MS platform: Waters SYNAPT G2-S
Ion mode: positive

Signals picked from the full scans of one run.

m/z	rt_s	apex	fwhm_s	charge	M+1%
246.860	181	2.6e2	31	-	-
179.059	181	1.9e2	21	-	-
92.960	181	1.7e2	38	-	-
141.978	182	4.8e2	7	-	-
170.092	182	2.9e2	7	-	-
166.953	182	2.8e2	11	-	-
162.931	182	2.6e2	13	-	-
241.883	182	2.6e2	5	-	-
126.982	184	1.3e2	7	-	-
100.950	185	3.8e2	16	-	-
284.235	185	3.5e2	8	-	-
241.880	185	2.0e2	15	-	-
219.055	185	1.8e2	14	-	-
150.909	185	1.7e2	21	-	-
268.908	186	2.9e2	20	-	-
213.885	186	1.3e2	22	-	-
156.070	186	1.1e2	14	-	-
143.953	187	2.5e2	8	-	-
207.982	187	1.8e2	13	-	-
160.959	187	1.4e2	8	-	-
140.064	187	1.3e2	9	-	-
199.178	188	3.6e2	16	-	-
193.927	188	3.4e2	19	-	-
133.920	188	1.6e2	15	-	-
138.984	188	1.4e2	15	-	-
156.974	188	1.2e2	16	-	-
95.967	190	4.3e2	11	-	-
260.938	190	2.3e2	7	-	-
176.979	190	2.1e2	17	-	-
98.979	190	2.0e2	15	-	-
281.099	190	1.7e2	13	-	-
209.923	192	2.0e2	19	-	-
109.963	192	1.6e2	20	-	-
173.979	192	1.5e2	7	-	-
183.091	192	1.3e2	10	-	-
172.128	193	4.7e2	15	-	-
151.996	193	3.8e2	7	-	-
118.080	193	2.4e2	15	-	-
177.122	193	2.2e2	13	-	-
251.962	194	3.7e2	6	-	-
